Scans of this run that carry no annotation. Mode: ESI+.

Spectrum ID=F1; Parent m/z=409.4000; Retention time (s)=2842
M/Z         norm. int.
-----------------------
353.4300    30
205.2627    22
191.2278    29
177.1866    19
167.1528    13
163.1924    26
157.1212    40
153.1145    32
151.1918    23
149.1348    15
141.0610    23
140.1209    100
139.1680    19
137.1783    99
129.0107    22
125.1673    59
124.1496    46
109.0989    26
98.1132     14
95.1089     32

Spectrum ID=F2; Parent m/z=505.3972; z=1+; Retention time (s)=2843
M/Z         norm. int.
-----------------------
487.6683    100
486.6824    6
477.7263    4
469.6532    12
463.5634    3
459.6754    7
449.5393    34
447.7093    11
446.4824    3
444.6695    4
429.6585    5
421.4635    3
403.3950    3
382.9513    3
375.4601    3
363.4379    6
343.6676    4
329.8367    4
293.7688    3
255.3061    11
195.2212    3
175.1419    3

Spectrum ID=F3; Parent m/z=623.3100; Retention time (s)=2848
M/Z         norm. int.
-----------------------
607.4017    1
606.3151    100
604.8563    11
604.0806    3
590.7628    1
587.6707    3
578.8525    2
577.7748    2
567.4183    17
565.6920    2
564.7776    3
563.6987    3
560.6274    1
549.4252    1
536.7976    1
511.4516    2
464.6649    1
322.1295    25
268.1679    1
267.3001    36

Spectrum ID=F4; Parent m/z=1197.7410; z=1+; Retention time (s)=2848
M/Z         norm. int.
-----------------------
1181.1123   31
1180.1783   100
1157.6560   25
1140.0509   32
1136.3009   36
1127.8230   22
1086.1454   69
957.9119    24
956.6383    38
934.2661    24
901.7927    43
891.7911    23
865.6837    38
781.9181    25
680.5977    29
657.5287    39
617.4840    40
603.7415    34
597.4948    30
545.5851    29
534.2714    56
426.3932    27

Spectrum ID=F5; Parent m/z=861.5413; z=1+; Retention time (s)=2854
M/Z         norm. int.
-----------------------
844.7046    17
843.8132    60
843.0010    19
829.9116    12
825.8695    9
802.0291    18
749.8273    8
715.5402    22
699.9032    8
676.8552    31
601.7615    100
600.7104    17
581.5000    12
575.8510    16
569.5127    13
537.9170    9
519.7899    8
518.6870    9
501.4374    9
497.3566    11
479.4964    8
366.3465    8

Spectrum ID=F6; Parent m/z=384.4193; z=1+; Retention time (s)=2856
M/Z         norm. int.
-----------------------
368.3755    18
358.3131    28
353.7713    60
336.2820    42
329.2265    53
327.4081    21
309.2688    22
271.1527    21
175.2202    100
114.0567    60
113.0629    42

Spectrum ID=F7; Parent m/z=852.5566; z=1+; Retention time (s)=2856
M/Z         norm. int.
-----------------------
835.6492    24
834.7025    100
820.9539    26
816.4980    21
807.8180    14
794.8848    17
793.6873    28
792.8630    23
768.0084    11
765.7639    14
757.8239    19
750.6870    25
740.8621    62
736.6750    16
723.8795    21
667.9478    13
666.0658    15
651.5862    15
614.6618    15
575.7411    19
561.8541    12
184.1333    27

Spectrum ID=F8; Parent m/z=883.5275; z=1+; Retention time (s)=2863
M/Z         norm. int.
-----------------------
865.8420    2
641.7240    7
624.6419    2
623.7097    100
622.7244    8
621.6610    3
603.5139    1
602.3880    2
601.6747    34
441.4860    1
283.6975    5
283.0809    73
265.0943    1

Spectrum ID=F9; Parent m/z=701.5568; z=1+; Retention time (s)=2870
M/Z         norm. int.
-----------------------
683.8867    14
683.2784    2
642.6378    7
641.6167    10
518.6968    1
517.6003    1
184.8472    4
184.1139    100

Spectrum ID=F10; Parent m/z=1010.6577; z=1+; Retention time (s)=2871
M/Z         norm. int.
-----------------------
993.8768    8
992.9260    100
978.9569    11
970.5393    7
958.2048    7
953.0677    9
951.0018    7
898.9447    22
872.5103    10
870.7638    10
848.9888    16
830.9094    27
805.1539    7
797.0000    8
723.9274    6
713.8497    6
697.8473    8
686.8161    13
598.6633    6
524.6395    12
506.7230    56
309.3837    7

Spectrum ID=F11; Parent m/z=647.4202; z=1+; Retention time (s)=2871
M/Z         norm. int.
-----------------------
647.4212    100
591.3589    91
535.2961    64
479.2339    11
423.1720    1

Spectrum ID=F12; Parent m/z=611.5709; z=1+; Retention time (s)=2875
M/Z         norm. int.
-----------------------
592.5975    4
555.4031    6
419.9962    4
416.0364    12
415.0373    4
401.9839    9
356.0699    100
355.0693    65
345.9788    6
300.0622    18
299.0617    20
286.0096    19
285.0091    28
282.0510    8
281.0518    10
240.0956    8
239.0946    15
222.0845    12
221.0843    22
167.0550    6
149.0449    15
109.1014    4

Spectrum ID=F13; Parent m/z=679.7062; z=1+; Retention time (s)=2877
M/Z         norm. int.
-----------------------
340.3566    66
185.0765    15
184.0729    100
125.0000    2

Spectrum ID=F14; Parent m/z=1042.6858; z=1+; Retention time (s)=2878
M/Z         norm. int.
-----------------------
1026.0294   2
1024.9700   7
1023.9805   2
951.8210    14
895.6025    2
881.9045    1
880.7959    45
879.4519    1
863.0593    1
821.6128    3
772.8096    1
718.7445    30
557.6202    1
556.6793    100
538.7533    12
520.7307    1
498.4873    2

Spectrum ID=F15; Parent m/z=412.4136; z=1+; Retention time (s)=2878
M/Z         norm. int.
-----------------------
394.4020    100
393.4145    23
382.4033    41
369.3952    16
368.3890    30
364.3940    28
352.3931    50
338.3780    44
326.3403    77
298.3103    22
285.2967    16
284.2938    30
244.1765    30
243.1739    31
169.1329    29
123.1168    46
112.0758    21
111.1169    16
109.1011    34
100.0758    36
97.1010     32
95.0854     35

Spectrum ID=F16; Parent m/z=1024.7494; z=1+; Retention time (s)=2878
M/Z         norm. int.
-----------------------
538.5168    2
309.2786    1
283.2628    100
255.2314    25
227.2001    98
155.0701    2
133.0858    2
111.0440    2
99.0441     2
95.0856     1

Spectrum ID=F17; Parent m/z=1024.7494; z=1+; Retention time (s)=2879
M/Z         norm. int.
-----------------------
1007.8765   18
862.9806    1
700.8853    1
587.5833    1
543.5244    2
538.7408    7
520.7203    1
487.5412    3
415.4017    2
359.3949    1
284.2466    3
283.3540    100
228.0160    4
227.2422    36

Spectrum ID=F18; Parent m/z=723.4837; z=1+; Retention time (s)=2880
M/Z         norm. int.
-----------------------
706.7550    15
705.7676    43
704.7297    21
666.6843    12
665.7534    13
664.6952    100
663.9291    12
660.7694    8
659.7031    6
609.7704    12
582.7694    8
540.7174    9
483.4293    8
482.4768    14
450.4442    9
391.3700    18
390.3640    27
384.2751    6
365.3853    8
364.3585    20
309.3867    6
184.1165    16

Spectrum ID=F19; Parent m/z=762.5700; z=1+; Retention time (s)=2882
M/Z         norm. int.
-----------------------
745.6859    1
744.7990    9
743.9171    1
705.8956    1
704.8650    7
703.8187    2
702.8649    2
675.7394    5
664.8146    1
657.7528    2
622.8383    2
621.7856    53
603.8831    4
579.1990    1
578.4530    2
577.7289    100
576.7426    16
575.7418    14
476.5694    2
475.4957    4
185.1194    4
184.1917    20

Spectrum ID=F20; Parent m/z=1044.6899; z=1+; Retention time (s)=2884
M/Z         norm. int.
-----------------------
1027.8872   3
1027.0710   21
953.8433    16
952.2523    3
883.8418    3
882.8634    91
881.9279    34
881.3026    7
880.4674    5
839.2238    3
823.8969    4
720.9282    42
719.9651    27
718.8839    12
700.8995    3
605.9970    2
558.7574    100
557.7708    88
556.7383    67
540.7826    6
539.7866    8
538.7974    7

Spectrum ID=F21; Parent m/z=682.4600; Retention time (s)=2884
M/Z         norm. int.
-----------------------
665.7930    100
664.8550    60
663.9586    16
659.8741    7
647.7612    8
630.6899    8
626.4526    12
623.3675    9
619.8077    10
608.8955    10
607.9717    11
582.6697    6
580.7607    7
570.9406    8
569.6921    8
568.7894    6
541.6794    7
527.6517    10
516.1296    7
508.4572    8
454.4510    9
450.7722    6

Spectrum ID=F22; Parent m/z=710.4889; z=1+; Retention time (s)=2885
M/Z         norm. int.
-----------------------
647.4219    100
609.3690    7
591.3594    86
553.3074    26
551.3268    2
535.2967    55
497.2449    44
495.2653    9
479.2343    21
441.1820    4
439.2032    7
423.1705    3
383.1407    1
186.0775    1
184.0732    2

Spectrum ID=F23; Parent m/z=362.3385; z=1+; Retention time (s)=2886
M/Z         norm. int.
-----------------------
362.3391    100
344.3299    2
329.0400    1
189.1559    1
184.9470    1
182.8515    1
174.1911    1
109.1014    1
109.0578    1
106.9260    1

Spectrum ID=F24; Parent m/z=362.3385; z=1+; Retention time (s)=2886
M/Z         norm. int.
-----------------------
343.7874    30
334.8165    47
320.3457    100
319.2839    29
303.3120    33
270.3263    31
264.2795    35
246.8772    22
209.0938    23
189.0045    23
177.1949    31
175.1475    64
160.1779    24
141.1317    29

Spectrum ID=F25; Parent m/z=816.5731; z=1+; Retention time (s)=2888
M/Z         norm. int.
-----------------------
807.8242    6
799.9103    22
798.8429    100
784.8064    5
782.8468    36
780.7878    23
770.9492    5
758.7274    9
757.6768    4
757.0314    5
729.7743    6
719.8693    4
704.8405    11
703.8475    6
675.6985    6
674.7522    4
662.7501    6
654.8931    5
631.8506    88
570.7056    4
534.4678    5
184.1133    17

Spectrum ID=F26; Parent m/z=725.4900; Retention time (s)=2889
M/Z         norm. int.
-----------------------
708.6897    3
707.8009    35
706.8213    25
682.8235    3
681.8344    3
680.7421    2
669.2841    4
667.8583    5
666.7223    18
665.7808    36
651.7629    3
648.7313    5
647.7560    3
627.9086    5
610.8562    3
584.8366    11
583.7914    9
529.6179    2
390.4698    2
365.4525    36
364.4262    100
361.4414    31

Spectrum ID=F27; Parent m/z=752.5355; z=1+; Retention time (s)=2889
M/Z         norm. int.
-----------------------
735.8346    4
734.8357    38
733.9851    10
716.9280    3
709.8236    2
707.8595    4
694.8110    4
693.7192    14
692.7368    19
689.9811    4
665.6696    35
647.7614    16
611.7571    25
609.7023    6
572.7518    2
418.4806    2
414.3568    4
392.4433    6
391.4789    8
390.4809    100
184.9003    7
184.1391    68

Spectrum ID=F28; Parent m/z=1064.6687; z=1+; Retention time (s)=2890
M/Z         norm. int.
-----------------------
903.9043    39
902.9296    100

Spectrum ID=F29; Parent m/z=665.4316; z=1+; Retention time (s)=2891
M/Z         norm. int.
-----------------------
648.2867    5
647.6262    100
610.1708    2
609.5330    36
591.5520    11
553.4606    3

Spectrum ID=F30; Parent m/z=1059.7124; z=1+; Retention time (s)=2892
M/Z         norm. int.
-----------------------
1042.7062   65
1041.7350   40
1027.9298   42
1024.2216   26
1014.2319   17
956.0360    17
953.8285    19
948.0060    50
940.9218    60
912.6595    47
902.1055    20
837.8137    17
802.1108    18
764.7749    23
764.0779    18
707.6101    18
704.7426    100
628.6973    19
627.8232    21
613.7765    22
506.9388    22
473.5802    22

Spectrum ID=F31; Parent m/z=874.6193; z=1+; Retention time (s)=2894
M/Z         norm. int.
-----------------------
858.0293    4
856.9680    29
856.2897    5
840.9696    5
816.9222    2
815.7410    3
814.9181    3
798.9231    2
787.8389    2
762.9192    8
761.9545    8
690.8961    2
689.8655    100
688.8256    3
687.9222    3
614.8021    6
605.6689    2
575.8579    3
573.6641    2
567.5864    2
363.4263    3
210.2681    32

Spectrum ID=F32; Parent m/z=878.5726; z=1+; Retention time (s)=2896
M/Z         norm. int.
-----------------------
861.8644    40
860.8284    100
860.0955    48
846.8082    15
843.5210    25
822.9811    14
818.9937    34
806.2997    15
802.9656    17
797.8422    24
793.7926    19
766.8755    35
765.9641    17
746.7357    17
745.5530    16
664.0421    16
613.2804    14
599.9449    17
593.6809    17
575.9391    14
502.7580    14
287.1114    26

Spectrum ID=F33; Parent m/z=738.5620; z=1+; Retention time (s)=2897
M/Z         norm. int.
-----------------------
720.8021    11
719.8252    2
693.6125    13
682.6128    1
679.7263    5
675.6289    6
665.7328    1
663.7910    2
647.7437    2
597.7404    5
555.6699    2
498.3703    1
476.5151    3
475.4804    2
390.4777    2
375.3951    4
364.3758    3
349.3812    2
318.3841    3
309.3864    2
184.1575    100

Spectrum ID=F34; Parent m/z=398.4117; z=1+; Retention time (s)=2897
M/Z         norm. int.
-----------------------
380.3884    100
368.3889    28
356.3885    41
354.3732    19
352.3555    3
350.3772    7
338.3768    27
327.0785    2
326.3405    2
324.3690    2
312.3622    23
310.3474    5
300.3259    9
298.3123    2
296.3306    4
282.3172    2
272.2930    4
268.2993    4
216.2323    4
114.0911    2
111.1170    5
97.1012     10

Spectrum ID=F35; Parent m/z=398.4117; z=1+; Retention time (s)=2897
M/Z         norm. int.
-----------------------
382.1579    6
381.4699    100
371.2749    4
363.6524    23
355.3825    13
284.7702    7
281.2966    4
270.9168    6
242.2907    5
199.1987    4
183.2123    4
177.1685    3
125.1556    5

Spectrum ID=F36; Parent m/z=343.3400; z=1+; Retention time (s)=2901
M/Z         norm. int.
-----------------------
283.3183    100
282.3152    14
242.9234    2
219.0786    1
149.0349    1
127.1482    1
106.9242    1

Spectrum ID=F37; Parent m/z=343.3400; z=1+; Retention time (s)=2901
M/Z         norm. int.
-----------------------
284.9942    3
284.0464    100

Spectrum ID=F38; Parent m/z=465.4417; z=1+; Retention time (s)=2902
M/Z         norm. int.
-----------------------
448.5259    20
429.4666    8
420.4772    6
417.7402    2
409.4920    100
395.4602    2
377.4248    2
375.4348    3
236.2932    66
229.2261    2
197.1973    2
183.1190    2
179.2118    5
165.1836    2
155.1604    49
140.1739    11
139.1604    2
138.1549    5
123.1008    12
99.0950     8

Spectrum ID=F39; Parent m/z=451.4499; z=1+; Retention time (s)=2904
M/Z         norm. int.
-----------------------
433.6505    100
432.7314    6
419.6533    4
406.7663    1
379.7072    2
319.2381    1
193.2433    9
165.2092    5
139.1600    3

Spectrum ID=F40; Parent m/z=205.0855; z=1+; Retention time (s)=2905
M/Z         norm. int.
-----------------------
188.1888    45
178.2037    15
149.1947    100
143.1836    12
121.1318    75
104.1145    40

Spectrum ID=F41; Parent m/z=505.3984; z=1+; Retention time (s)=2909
M/Z         norm. int.
-----------------------
497.0018    3
490.6552    2
487.6879    100
486.8336    7
477.5022    2
475.6903    7
473.5622    8
469.6950    12
462.6887    2
459.6676    8
458.7513    2
449.3383    30
433.6524    6
432.6878    3
431.7166    8
430.7285    2
429.6641    2
405.4094    2
403.6610    3
351.7133    2
335.2569    2
273.7870    2

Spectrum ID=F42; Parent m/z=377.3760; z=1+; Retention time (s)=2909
M/Z         norm. int.
-----------------------
359.3669    25
191.1791    46
177.1637    17
167.1428    63
165.1636    11
163.1480    18
151.1479    21
149.1323    47
139.1114    17
137.1324    42
135.1167    20
125.1323    17
125.0960    43
123.1168    100
121.1011    41
111.1167    44
111.0803    11
109.1012    90
107.0855    27
97.1012     53
97.0648     38
95.0856     48

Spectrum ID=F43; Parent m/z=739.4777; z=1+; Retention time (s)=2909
M/Z         norm. int.
-----------------------
649.4255    8
599.5010    4
550.1387    1
488.3863    3
477.0158    1
377.2663    4
364.2589    2
266.2855    2
209.8771    2
207.9963    2
191.7944    2
186.0782    6
185.0768    16
184.0731    100
165.1022    1
147.0772    2
146.9809    2
120.8370    1
119.0851    2
109.1013    2
95.0855     3
93.0700     2

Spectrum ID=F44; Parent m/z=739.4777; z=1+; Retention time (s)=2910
M/Z         norm. int.
-----------------------
723.6675    11
722.6984    68
721.7587    29
695.6439    30
694.7063    9
684.6384    10
682.7950    9
681.6469    25
680.7837    32
679.7611    7
677.6775    14
641.7418    6
608.9374    9
599.7455    100
500.4672    13
475.5531    8
423.5015    6
377.3763    50
364.4063    22
351.4324    8
185.1429    11
184.0996    66

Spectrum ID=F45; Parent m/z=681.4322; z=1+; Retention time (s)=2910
M/Z         norm. int.
-----------------------
681.4263    3
649.3991    3
647.4213    16
625.3639    22
607.3508    2
593.3384    18
591.3590    25
569.3021    82
551.3405    2
551.2719    1
537.2751    30
535.2965    23
513.2396    100
495.2680    10
481.2131    11
479.2344    5
457.1776    10
439.2027    4
187.0811    3
186.0774    14
185.0767    17
184.0731    42

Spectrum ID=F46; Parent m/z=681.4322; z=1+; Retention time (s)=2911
M/Z         norm. int.
-----------------------
647.6207    11
626.2992    5
625.5121    100
591.5577    3
569.4774    16
186.1156    1
185.1062    2
184.1343    3

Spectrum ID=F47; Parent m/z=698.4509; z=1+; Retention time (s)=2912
M/Z         norm. int.
-----------------------
682.5735    3
681.6616    100
680.9707    11
679.8837    2
668.1683    1
642.7490    1
641.8269    1
640.8775    1
639.8088    3
638.7528    5
603.4265    5
586.7176    2
364.3918    3
362.3501    4

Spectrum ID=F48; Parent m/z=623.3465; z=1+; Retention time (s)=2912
M/Z         norm. int.
-----------------------
567.3524    2
567.2753    4
511.2233    100
455.1617    60
399.0992    12

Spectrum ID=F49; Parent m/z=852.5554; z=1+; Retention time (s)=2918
M/Z         norm. int.
-----------------------
843.1316    10
835.9668    27
834.9211    100
821.0371    13
818.9303    13
817.9449    12
794.7854    23
793.8494    34
792.8718    12
765.8606    27
740.9015    31
739.9453    17
714.1165    11
710.8701    10
699.1646    9
669.8260    16
655.6548    12
623.6162    10
592.6455    12
583.7307    33
579.9095    14
184.0941    66

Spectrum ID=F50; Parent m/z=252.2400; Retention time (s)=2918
M/Z         norm. int.
-----------------------
234.2910    5
192.2445    1
166.1712    4
155.9938    1
151.1643    2
140.1671    77
138.1803    100

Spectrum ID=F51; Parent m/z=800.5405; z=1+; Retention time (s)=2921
M/Z         norm. int.
-----------------------
783.8888    3
782.7932    100
768.7844    4
766.8317    6
764.8099    15
755.8381    4
742.7788    5
741.7494    13
740.7919    4
739.8560    5
724.8453    7
713.7687    3
688.7853    7
659.8739    6
641.8100    5
628.7778    4
618.3658    5
616.7240    3
615.5553    11
601.8331    5
461.4634    3
184.0659    27

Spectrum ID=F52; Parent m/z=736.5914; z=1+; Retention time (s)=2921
M/Z         norm. int.
-----------------------
719.7787    6
718.7740    5
595.6697    5
551.7062    4
359.4039    2
299.3702    2
255.9200    10
255.3131    100
227.9376    6
184.2277    2

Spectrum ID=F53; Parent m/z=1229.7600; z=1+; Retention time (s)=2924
M/Z         norm. int.
-----------------------
1212.4658   52
1172.2581   25
1168.1376   38
1143.4967   35
1129.0902   33
1126.3184   21
1118.3358   96
1117.3470   100
1104.5420   28
1092.1045   20
1006.1011   32
999.4119    19
755.5765    31
751.0835    22
730.8519    42
705.0291    45
704.3939    41
671.3799    27
646.2788    30
422.4718    36
381.2237    19
250.0832    20

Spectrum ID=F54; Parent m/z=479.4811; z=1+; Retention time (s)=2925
M/Z         norm. int.
-----------------------
423.4809    16
234.2710    8
233.2719    18
208.2475    8
193.2433    77
191.1968    22
180.2034    11
177.1778    7
167.1802    8
165.1840    52
153.1728    28
151.1839    100
149.1922    7
139.1694    34
137.1672    39
127.1431    10
126.0754    11
125.1340    50
124.1325    10
111.1524    42
110.1130    10
109.1182    59

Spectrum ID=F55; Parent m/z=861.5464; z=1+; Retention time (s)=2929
M/Z         norm. int.
-----------------------
844.9688    11
843.8724    45
829.9138    7
817.0076    4
803.9193    6
801.9218    4
800.6816    4
748.9354    6
730.9718    8
699.9536    5
677.0054    14
648.5132    4
619.8433    6
605.5150    10
601.7083    100
599.7130    4
575.8560    4
550.8986    4
549.8198    5
537.6990    5
519.7242    4
475.5594    4

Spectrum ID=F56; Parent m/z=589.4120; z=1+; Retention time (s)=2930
M/Z         norm. int.
-----------------------
571.7011    15
570.7229    4
553.7453    1
544.6330    4
543.7790    1
534.4122    1
533.4622    100
531.5993    2
529.6980    2
446.4836    1
265.3243    3

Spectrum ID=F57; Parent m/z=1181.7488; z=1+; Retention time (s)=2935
M/Z         norm. int.
-----------------------
1164.2439   59
1147.4010   55
1130.3313   24
1122.1523   96
1105.9739   36
1095.3035   42
1093.5743   38
1070.3379   100
1069.3054   36
1056.2413   39
1048.7767   43
1022.0775   23
998.0735    26
996.0809    32
958.1549    36
921.7382    63
842.6587    26
771.7183    22
630.9879    42
534.5806    42
481.4303    52
293.1456    22

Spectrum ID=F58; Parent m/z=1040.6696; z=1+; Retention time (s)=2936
M/Z         norm. int.
-----------------------
1023.8544   2
1022.9156   100
972.0162    1
954.9106    1
929.1145    2
928.2500    2
878.8905    11
860.9883    15
742.7941    1
717.0448    2
716.2692    1
698.8883    3
640.8290    2
573.7996    1
554.6353    7
538.2573    1
536.6647    21
518.7521    5
517.9635    1

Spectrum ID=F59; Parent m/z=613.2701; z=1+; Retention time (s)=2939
M/Z         norm. int.
-----------------------
596.9247    2
596.2640    100
595.0405    9
593.9919    1
557.5184    3
555.6340    1
482.7747    1
358.1719    3
357.1263    2
356.1236    2
340.0701    17
339.2926    1
239.2665    36

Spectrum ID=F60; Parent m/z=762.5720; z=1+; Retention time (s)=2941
M/Z         norm. int.
-----------------------
745.6703    4
744.6429    18
719.8977    1
705.4720    3
704.7783    55
702.8136    2
686.6179    4
677.8441    1
664.8372    1
663.7910    2
650.0573    3
645.7454    2
629.7424    1
621.7183    6
578.7310    2
577.7372    100
576.7305    16
575.6362    12
505.6051    2
186.2290    2
185.1786    4
184.1601    18

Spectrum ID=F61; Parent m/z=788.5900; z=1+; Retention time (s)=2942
M/Z         norm. int.
-----------------------
771.9501    2
770.9385    7
769.9288    3
756.8508    1
730.7546    31
676.8760    1
675.7748    2
647.9116    1
604.4491    4
603.7367    100
602.7455    17
601.7291    11
522.6080    1
502.5861    1
185.1230    3
184.1414    30

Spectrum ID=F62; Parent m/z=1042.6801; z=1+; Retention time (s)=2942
M/Z         norm. int.
-----------------------
1024.9146   100
993.9891    7
966.9175    3
952.8677    3
951.7367    31
923.6475    3
919.8746    3
880.9008    11
879.4485    4
862.9026    16
861.8820    6
821.7966    2
718.8456    3
700.7955    4
700.0517    3
690.9873    3
675.6256    4
556.6996    16
538.6628    8
537.7587    12
536.7296    8
298.3555    3

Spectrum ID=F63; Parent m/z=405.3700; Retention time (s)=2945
M/Z         norm. int.
-----------------------
388.3893    14
371.6727    3
347.7157    23
342.3387    7
302.8961    5
294.2027    100
209.2342    4
176.2184    7
167.1388    19
151.1294    10
147.1701    4
123.1496    11

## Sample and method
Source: Homo sapiens
MS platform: LTQ Orbitrap Velos
Time: 12 h
Method: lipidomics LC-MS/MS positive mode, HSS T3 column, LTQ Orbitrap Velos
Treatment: mock infection
Material: primary human airway epithelial cells
Project: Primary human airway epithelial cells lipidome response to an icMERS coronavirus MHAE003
